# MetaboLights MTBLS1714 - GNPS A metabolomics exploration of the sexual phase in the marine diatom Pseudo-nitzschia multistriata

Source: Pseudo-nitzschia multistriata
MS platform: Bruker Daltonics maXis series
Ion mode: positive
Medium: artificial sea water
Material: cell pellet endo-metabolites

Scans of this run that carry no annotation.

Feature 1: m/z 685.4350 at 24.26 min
{"peak_list": [[685.436, 100]]}

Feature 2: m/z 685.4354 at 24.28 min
{"peak_list": [[685.435, 100], [685.793, 1]]}

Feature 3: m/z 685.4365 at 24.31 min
{"peak_list": [[685.437, 100], [685.804, 1]]}

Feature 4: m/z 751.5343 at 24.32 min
{"peak_list": [[751.533, 100], [685.435, 28], [686.438, 9], [497.307, 3], [88.112, 3], [495.292, 2], [687.444, 1], [85.029, 1], [496.297, 1], [88.076, 1]]}

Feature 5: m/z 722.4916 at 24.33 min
{"peak_list": [[685.436, 100], [327.079, 14], [607.391, 13], [663.455, 10], [551.329, 6], [608.393, 5], [664.458, 5], [251.047, 3], [383.141, 3], [328.082, 3]]}

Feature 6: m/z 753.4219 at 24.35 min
{"peak_list": [[751.534, 100], [685.436, 78], [686.440, 32], [94.065, 11], [687.443, 7], [495.293, 6], [497.308, 3]]}

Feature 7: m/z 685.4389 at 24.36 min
{"peak_list": [[685.435, 100], [685.794, 1]]}

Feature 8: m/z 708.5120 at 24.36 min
{"peak_list": [[327.078, 100], [663.453, 58], [607.390, 57], [551.327, 32], [608.393, 27], [664.456, 26], [251.047, 18], [328.081, 18], [383.141, 15], [495.264, 13]]}

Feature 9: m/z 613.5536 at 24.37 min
{"peak_list": [[613.552, 100], [611.536, 13]]}

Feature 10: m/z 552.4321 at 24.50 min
{"peak_list": [[119.085, 100], [105.070, 88], [205.159, 77], [133.101, 73], [171.117, 70], [121.101, 69], [145.101, 66], [107.085, 62], [157.101, 61], [159.116, 59]]}

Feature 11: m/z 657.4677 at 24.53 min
{"peak_list": [[589.480, 100], [590.483, 40], [90.977, 12], [655.562, 10], [591.486, 8]]}

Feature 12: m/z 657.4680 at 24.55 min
{"peak_list": [[589.481, 100], [590.484, 47], [90.977, 14], [591.485, 10], [655.561, 6]]}

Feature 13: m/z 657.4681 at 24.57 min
{"peak_list": [[589.481, 100], [590.484, 37], [90.977, 18], [591.488, 9], [655.564, 5]]}

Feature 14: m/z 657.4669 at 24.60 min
{"peak_list": [[589.480, 100], [590.484, 41], [90.977, 13], [591.488, 8], [655.563, 7]]}

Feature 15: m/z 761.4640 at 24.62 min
{"peak_list": [[761.463, 100], [433.239, 15], [445.203, 14], [460.224, 13], [447.216, 11], [461.232, 11], [431.187, 11], [446.209, 10], [459.216, 10], [417.206, 6]]}

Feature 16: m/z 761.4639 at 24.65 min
{"peak_list": [[761.464, 100], [445.202, 18], [460.225, 15], [461.233, 15], [446.209, 14], [447.218, 13], [433.239, 13], [431.187, 12], [459.219, 11], [505.224, 7]]}

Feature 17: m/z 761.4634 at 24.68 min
{"peak_list": [[761.465, 100], [460.226, 18], [445.202, 15], [433.239, 14], [431.187, 11], [461.233, 11], [446.209, 10], [459.218, 9], [447.218, 7], [419.223, 5]]}

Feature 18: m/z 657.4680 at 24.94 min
{"peak_list": [[589.480, 100], [590.482, 44], [90.977, 16], [591.489, 7], [655.564, 6]]}

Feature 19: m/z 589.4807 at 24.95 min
{"peak_list": [[589.480, 100], [311.258, 3], [587.534, 3]]}

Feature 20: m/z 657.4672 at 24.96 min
{"peak_list": [[589.480, 100], [590.483, 36], [90.976, 10], [591.487, 7], [655.562, 4]]}

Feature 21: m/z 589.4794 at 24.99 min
{"peak_list": [[589.479, 100], [333.239, 3]]}

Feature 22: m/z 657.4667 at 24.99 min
{"peak_list": [[589.480, 100], [590.483, 43], [90.977, 12], [591.486, 6], [655.561, 3]]}

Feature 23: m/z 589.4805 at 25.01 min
{"peak_list": [[589.480, 100], [333.240, 3]]}

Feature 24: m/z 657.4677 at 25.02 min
{"peak_list": [[589.480, 100], [590.484, 33], [90.977, 10], [591.488, 5], [655.563, 4]]}

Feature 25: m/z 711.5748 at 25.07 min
{"peak_list": [[711.573, 100], [636.454, 6], [709.561, 5]]}

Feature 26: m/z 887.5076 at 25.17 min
{"peak_list": [[539.241, 100], [887.507, 53], [540.245, 33], [460.225, 28], [615.257, 26], [459.218, 23], [461.232, 22], [533.255, 16], [445.202, 14], [510.201, 13]]}

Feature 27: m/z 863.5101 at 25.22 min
{"peak_list": [[593.275, 100], [460.225, 94], [533.254, 81], [461.232, 63], [459.217, 63], [445.201, 46], [505.223, 36], [433.238, 35], [446.208, 34], [431.186, 34]]}

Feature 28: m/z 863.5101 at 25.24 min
{"peak_list": [[863.510, 100], [460.224, 77], [459.217, 77], [593.274, 73], [591.259, 70], [458.209, 57], [533.254, 52], [531.239, 49], [461.232, 48], [445.201, 46]]}

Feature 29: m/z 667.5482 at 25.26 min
{"peak_list": [[667.547, 100], [665.532, 3]]}

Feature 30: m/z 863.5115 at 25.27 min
{"peak_list": [[863.510, 100], [591.260, 75], [458.210, 53], [531.239, 52], [459.216, 44], [457.203, 32], [592.264, 29], [443.187, 27], [431.223, 25], [460.224, 24]]}

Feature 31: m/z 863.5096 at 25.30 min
{"peak_list": [[863.511, 100], [591.260, 69], [458.209, 61], [531.239, 51], [459.217, 49], [457.203, 39], [443.187, 36], [431.223, 31], [592.263, 26], [444.193, 23]]}

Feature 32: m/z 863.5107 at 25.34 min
{"peak_list": [[863.510, 100], [591.260, 66], [531.238, 49], [458.209, 47], [459.217, 43], [457.203, 34], [443.187, 29], [431.223, 29], [592.262, 29], [445.201, 24]]}

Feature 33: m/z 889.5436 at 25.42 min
{"peak_list": [[887.567, 100], [460.224, 21], [461.230, 20], [459.217, 19], [533.254, 17], [433.237, 15], [611.248, 15], [447.216, 13], [551.229, 12], [505.223, 11]]}

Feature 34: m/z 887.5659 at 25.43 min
{"peak_list": [[887.566, 100], [460.224, 20], [461.233, 19], [459.217, 17], [505.222, 11], [533.253, 11], [885.551, 11], [445.200, 10], [431.185, 9], [611.250, 9]]}

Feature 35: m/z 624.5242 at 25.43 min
{"peak_list": [[624.525, 100], [622.026, 7]]}

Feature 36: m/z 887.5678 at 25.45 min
{"peak_list": [[887.566, 100], [460.224, 17], [461.231, 17], [459.217, 15], [533.254, 9], [447.216, 9], [505.222, 8], [445.202, 8], [433.238, 7], [431.186, 7]]}

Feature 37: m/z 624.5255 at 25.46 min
{"peak_list": [[624.525, 100], [622.029, 4]]}

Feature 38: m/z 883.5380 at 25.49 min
{"peak_list": [[459.219, 100], [460.226, 96], [461.233, 67], [533.256, 53], [445.203, 52], [447.218, 52], [433.239, 51], [505.225, 45], [473.234, 43], [431.187, 38]]}

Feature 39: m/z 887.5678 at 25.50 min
{"peak_list": [[887.570, 100], [460.225, 23], [461.233, 20], [459.218, 20], [445.203, 12], [433.239, 11], [447.218, 11], [533.255, 10], [446.208, 9], [505.224, 9]]}

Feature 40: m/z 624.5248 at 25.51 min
{"peak_list": [[624.526, 100], [622.029, 5]]}

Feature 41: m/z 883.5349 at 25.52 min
{"peak_list": [[460.226, 100], [459.219, 94], [461.234, 79], [433.240, 55], [445.202, 54], [533.255, 51], [431.188, 47], [505.224, 46], [447.218, 40], [473.234, 40]]}

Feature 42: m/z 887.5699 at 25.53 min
{"peak_list": [[887.568, 100], [460.225, 19], [459.218, 17], [461.233, 16], [433.239, 9], [447.218, 9], [445.203, 9], [533.255, 8], [505.224, 8], [446.209, 7]]}

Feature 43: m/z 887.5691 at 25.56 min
{"peak_list": [[887.569, 100], [460.225, 24], [459.218, 20], [461.232, 20], [445.202, 12], [433.239, 11], [447.217, 11], [505.223, 9], [533.255, 9], [431.187, 9]]}

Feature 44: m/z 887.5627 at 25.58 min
{"peak_list": [[887.570, 100], [460.226, 26], [461.233, 22], [459.219, 21], [445.204, 13], [433.240, 12], [447.218, 12], [533.256, 11], [505.225, 11], [431.188, 10]]}

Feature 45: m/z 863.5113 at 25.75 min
{"peak_list": [[593.276, 100], [591.260, 66], [459.217, 42], [592.264, 41], [460.224, 40], [594.279, 29], [461.232, 26], [533.255, 23], [458.209, 22], [445.201, 19]]}

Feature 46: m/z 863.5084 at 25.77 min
{"peak_list": [[591.260, 100], [593.275, 56], [459.215, 41], [592.264, 36], [458.209, 33], [457.203, 25], [460.223, 21], [863.507, 20], [531.238, 18], [445.200, 15]]}

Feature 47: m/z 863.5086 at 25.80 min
{"peak_list": [[591.259, 100], [592.264, 45], [458.208, 37], [459.216, 32], [593.273, 28], [457.202, 25], [431.222, 23], [460.224, 22], [443.185, 21], [531.239, 20]]}

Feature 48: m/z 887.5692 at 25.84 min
{"peak_list": [[575.264, 100], [459.217, 65], [460.223, 48], [885.550, 44], [473.233, 38], [576.267, 38], [887.563, 26], [461.230, 24], [870.562, 21], [515.244, 19]]}

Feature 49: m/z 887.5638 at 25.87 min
{"peak_list": [[575.263, 100], [459.216, 78], [460.222, 50], [885.549, 48], [473.232, 44], [576.267, 36], [461.229, 26], [887.561, 23], [445.201, 22], [474.236, 19]]}

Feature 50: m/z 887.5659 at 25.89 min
{"peak_list": [[575.263, 100], [885.549, 60], [459.217, 57], [460.223, 40], [576.266, 38], [473.232, 35], [887.560, 25], [461.230, 20], [515.242, 18], [445.201, 16]]}

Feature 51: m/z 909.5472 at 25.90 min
{"peak_list": [[909.546, 100], [907.529, 36], [73.046, 12], [221.084, 7], [356.072, 7], [355.071, 5]]}

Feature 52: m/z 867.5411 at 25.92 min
{"peak_list": [[867.539, 100], [593.274, 40], [460.224, 29], [533.253, 29], [461.231, 25], [459.217, 23], [445.201, 20], [594.278, 17], [446.209, 13], [592.266, 13]]}

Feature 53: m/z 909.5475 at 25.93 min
{"peak_list": [[909.546, 100], [907.533, 42], [73.047, 8], [357.068, 5], [355.068, 5], [225.042, 4], [281.051, 4]]}

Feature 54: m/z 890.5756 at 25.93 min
{"peak_list": [[576.268, 100], [575.265, 65], [460.221, 54], [459.217, 45], [474.236, 28], [888.565, 27], [473.232, 25], [461.227, 22], [577.270, 20], [870.559, 20]]}

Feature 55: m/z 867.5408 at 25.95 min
{"peak_list": [[867.540, 100], [593.274, 42], [460.224, 42], [533.254, 31], [461.231, 30], [459.217, 25], [505.222, 18], [433.237, 18], [594.278, 16], [445.201, 16]]}

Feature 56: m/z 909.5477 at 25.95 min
{"peak_list": [[909.547, 100], [907.533, 43], [73.047, 6], [221.084, 5], [356.070, 4], [281.051, 4], [147.066, 4], [355.067, 4], [341.020, 4], [431.087, 3]]}

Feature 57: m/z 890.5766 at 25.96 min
{"peak_list": [[576.267, 100], [575.264, 65], [460.221, 62], [459.216, 47], [474.236, 31], [888.565, 30], [473.232, 29], [461.227, 25], [577.270, 24], [870.558, 21]]}

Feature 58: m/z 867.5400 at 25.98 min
{"peak_list": [[867.539, 100], [460.224, 41], [593.274, 40], [533.253, 35], [461.231, 31], [459.217, 25], [445.201, 18], [433.237, 17], [505.222, 16], [446.208, 15]]}

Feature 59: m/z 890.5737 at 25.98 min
{"peak_list": [[576.267, 100], [575.264, 70], [460.220, 55], [459.217, 42], [888.566, 36], [474.235, 32], [473.232, 25], [577.270, 23], [870.559, 22], [461.227, 21]]}

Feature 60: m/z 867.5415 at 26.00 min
{"peak_list": [[867.540, 100], [593.274, 43], [460.225, 39], [533.254, 34], [461.231, 32], [459.217, 23], [445.202, 18], [433.238, 17], [505.223, 15], [446.208, 15]]}

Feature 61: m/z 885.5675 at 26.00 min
{"peak_list": [[575.265, 100], [459.217, 74], [460.224, 56], [473.233, 43], [461.231, 39], [445.202, 33], [576.268, 31], [433.238, 24], [431.186, 24], [447.217, 23]]}

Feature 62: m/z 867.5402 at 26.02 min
{"peak_list": [[867.541, 100], [460.225, 47], [593.275, 40], [533.255, 39], [461.232, 36], [459.218, 27], [445.202, 21], [433.238, 19], [505.223, 18], [446.208, 17]]}

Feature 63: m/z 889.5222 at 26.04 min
{"peak_list": [[575.264, 100], [887.565, 99], [459.217, 69], [460.223, 51], [576.268, 44], [473.233, 35], [461.230, 31], [445.201, 22], [474.238, 20], [446.206, 18]]}

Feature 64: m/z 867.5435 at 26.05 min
{"peak_list": [[867.542, 100], [460.225, 43], [593.276, 43], [533.255, 36], [461.232, 34], [459.218, 24], [445.202, 20], [433.238, 17], [505.223, 17], [594.279, 16]]}

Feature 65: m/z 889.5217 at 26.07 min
{"peak_list": [[887.566, 100], [460.223, 39], [459.218, 39], [575.265, 31], [461.231, 27], [473.233, 19], [445.203, 17], [576.268, 15], [433.238, 13], [446.208, 13]]}

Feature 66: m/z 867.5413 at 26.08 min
{"peak_list": [[867.541, 100], [593.276, 41], [460.225, 36], [533.254, 33], [461.232, 28], [459.218, 21], [594.279, 15], [445.202, 15], [505.223, 15], [446.209, 14]]}

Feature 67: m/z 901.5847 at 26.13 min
{"peak_list": [[901.585, 100], [623.287, 89], [624.290, 38], [473.198, 35], [487.214, 28], [561.249, 24], [461.233, 21], [487.250, 21], [622.278, 20], [488.219, 16]]}

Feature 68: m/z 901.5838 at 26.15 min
{"peak_list": [[901.583, 100], [623.286, 87], [624.289, 34], [473.196, 25], [622.279, 19], [487.212, 17], [561.248, 16], [461.230, 11], [488.217, 11], [460.224, 11]]}

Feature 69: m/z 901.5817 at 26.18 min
{"peak_list": [[901.583, 100], [623.285, 92], [624.289, 35], [473.197, 27], [487.213, 22], [561.249, 19], [622.278, 18], [488.218, 13], [460.224, 13], [487.249, 13]]}

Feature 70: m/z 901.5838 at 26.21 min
{"peak_list": [[901.583, 100], [623.286, 76], [473.197, 33], [624.289, 32], [561.249, 23], [487.212, 23], [622.279, 17], [487.249, 16], [488.217, 15], [461.231, 13]]}

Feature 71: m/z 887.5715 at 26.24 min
{"peak_list": [[887.568, 100], [460.224, 26], [461.232, 20], [459.218, 19], [433.238, 15], [445.202, 14], [447.217, 11], [446.208, 10], [431.187, 10], [533.255, 9]]}

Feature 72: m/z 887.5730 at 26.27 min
{"peak_list": [[887.568, 100], [460.225, 25], [461.232, 19], [459.218, 17], [445.202, 14], [433.238, 13], [431.187, 11], [447.217, 10], [446.209, 10], [434.243, 8]]}

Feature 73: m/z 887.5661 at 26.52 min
{"peak_list": [[575.266, 100], [459.218, 48], [460.224, 47], [885.553, 41], [887.566, 36], [576.270, 36], [547.272, 35], [461.232, 30], [445.202, 23], [473.233, 23]]}

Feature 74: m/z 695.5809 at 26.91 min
{"peak_list": [[695.580, 100], [693.474, 5]]}

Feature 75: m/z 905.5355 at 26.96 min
{"peak_list": [[905.533, 100], [627.236, 61], [567.214, 53], [494.184, 37], [479.162, 28], [628.239, 26], [459.217, 26], [495.190, 24], [493.178, 23], [480.169, 18]]}

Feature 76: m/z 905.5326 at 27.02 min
{"peak_list": [[905.534, 100], [627.237, 55], [567.216, 41], [494.186, 33], [495.190, 27], [479.164, 27], [493.179, 24], [459.218, 23], [628.238, 23], [629.234, 17]]}

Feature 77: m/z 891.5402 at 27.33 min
{"peak_list": [[539.241, 100], [891.539, 57], [540.244, 38], [615.257, 31], [510.202, 22], [616.260, 12], [524.218, 10], [511.205, 7], [541.248, 6], [509.194, 5]]}

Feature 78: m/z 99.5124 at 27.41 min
{"peak_list": [[87.004, 100], [72.937, 61], [88.004, 46], [77.999, 42], [97.010, 30], [81.937, 28], [78.999, 19], [82.997, 18], [96.010, 17], [89.002, 17]]}

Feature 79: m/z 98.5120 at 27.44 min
{"peak_list": [[87.004, 100], [77.999, 55], [72.937, 48], [81.938, 32], [82.996, 20], [96.009, 20], [88.004, 17], [68.993, 13], [97.009, 12], [55.934, 9]]}

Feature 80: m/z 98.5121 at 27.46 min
{"peak_list": [[87.004, 100], [77.999, 50], [72.937, 26], [82.996, 20], [81.937, 18], [96.009, 17], [88.004, 13], [97.010, 8], [68.993, 6], [78.999, 6]]}

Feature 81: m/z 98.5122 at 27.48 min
{"peak_list": [[87.004, 100], [77.999, 60], [82.997, 32], [72.937, 28], [81.937, 17], [96.009, 17], [68.994, 10], [88.004, 9], [78.999, 5], [97.010, 5]]}

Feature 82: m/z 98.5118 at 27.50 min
{"peak_list": [[87.004, 100], [77.999, 59], [72.937, 28], [82.997, 27], [81.938, 16], [96.009, 14], [68.993, 10], [88.005, 8], [97.009, 5], [97.000, 5]]}

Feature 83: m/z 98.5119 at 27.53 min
{"peak_list": [[87.004, 100], [77.999, 53], [82.997, 29], [72.937, 23], [81.938, 16], [96.010, 14], [68.993, 10], [97.000, 6], [88.004, 6], [55.934, 5]]}

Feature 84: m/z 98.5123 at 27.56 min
{"peak_list": [[87.004, 100], [77.999, 49], [72.937, 28], [82.997, 22], [81.937, 17], [96.010, 15], [68.993, 7], [88.004, 6], [86.006, 6], [55.934, 5]]}

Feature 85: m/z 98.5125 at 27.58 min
{"peak_list": [[87.004, 100], [77.999, 52], [72.937, 39], [82.997, 25], [81.937, 21], [96.009, 16], [68.994, 9], [55.934, 7], [86.006, 7], [88.004, 6]]}

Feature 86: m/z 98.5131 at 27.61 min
{"peak_list": [[87.004, 100], [77.999, 45], [72.937, 28], [82.997, 20], [96.009, 18], [81.937, 16], [88.004, 6], [68.994, 6], [97.010, 4], [55.934, 4]]}

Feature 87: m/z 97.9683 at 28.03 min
{"peak_list": [[87.004, 100], [72.937, 39], [77.999, 33], [96.010, 30], [82.997, 19], [81.937, 18], [55.934, 10], [88.005, 6], [68.993, 6]]}
